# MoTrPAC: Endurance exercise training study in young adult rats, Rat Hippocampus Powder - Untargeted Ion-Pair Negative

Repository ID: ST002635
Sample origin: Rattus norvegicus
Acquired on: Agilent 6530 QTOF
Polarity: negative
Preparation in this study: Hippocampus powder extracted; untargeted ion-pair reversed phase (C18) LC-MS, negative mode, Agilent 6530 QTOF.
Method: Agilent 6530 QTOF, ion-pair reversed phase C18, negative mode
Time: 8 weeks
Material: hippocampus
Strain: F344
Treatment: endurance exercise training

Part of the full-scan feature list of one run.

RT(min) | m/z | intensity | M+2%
17.14 | 819.631 | 1.8e3 | -
17.14 | 394.259 | 1.7e3 | -
17.14 | 713.625 | 1.3e3 | -
17.14 | 850.643 | 1.1e3 | -
17.14 | 949.475 | 9.9e2 | -
17.16 | 879.517 | 1.4e3 | -
17.16 | 940.609 | 1.2e3 | -
17.18 | 564.345 | 3.2e3 | -
17.18 | 726.625 | 1.2e3 | -
17.18 | 1180.001 | 1.2e3 | -
17.18 | 857.528 | 1.1e3 | -
17.18 | 955.588 | 1.0e3 | -
17.18 | 763.592 | 1.0e3 | -
17.19 | 1158.999 | 4.3e3 | -
17.19 | 1105.037 | 2.3e3 | -
17.21 | 1137.513 | 2.3e3 | -
17.21 | 915.588 | 1.2e3 | -
17.23 | 446.332 | 2.9e3 | -
17.23 | 1115.020 | 1.1e3 | -
17.24 | 743.643 | 1.6e3 | -
17.26 | 847.572 | 1.3e3 | -
17.28 | 409.311 | 3.7e3 | -
17.28 | 812.597 | 3.0e3 | -
17.28 | 846.543 | 1.3e3 | -
17.28 | 1087.024 | 1.0e3 | -
17.29 | 472.346 | 2.7e3 | -
17.29 | 551.031 | 1.1e3 | -
17.29 | 545.281 | 1.1e3 | -
17.31 | 863.488 | 2.4e3 | -
17.31 | 726.617 | 9.9e2 | -
17.32 | 1076.531 | 3.1e3 | -
17.32 | 917.547 | 1.8e3 | -
17.32 | 854.569 | 1.6e3 | -
17.32 | 842.571 | 1.5e3 | -
17.32 | 1087.527 | 1.4e3 | -
17.34 | 873.564 | 1.9e3 | -
17.34 | 857.553 | 1.4e3 | -
17.34 | 853.553 | 1.2e3 | -
17.34 | 850.566 | 1.2e3 | -
17.36 | 713.623 | 1.8e3 | -
17.36 | 888.571 | 1.6e3 | -
17.36 | 835.540 | 1.4e3 | -
17.36 | 1133.444 | 1.2e3 | -
17.36 | 914.587 | 1.1e3 | -
17.37 | 820.625 | 2.3e3 | -
17.37 | 1077.037 | 1.4e3 | -
17.39 | 427.322 | 3.2e3 | -
17.39 | 840.494 | 2.0e3 | -
17.39 | 946.569 | 1.3e3 | -
17.41 | 859.549 | 2.0e3 | -
17.41 | 920.549 | 9.9e2 | -
17.42 | 738.500 | 1.2e3 | -
17.44 | 879.563 | 1.1e3 | -
17.46 | 826.594 | 1.2e3 | -
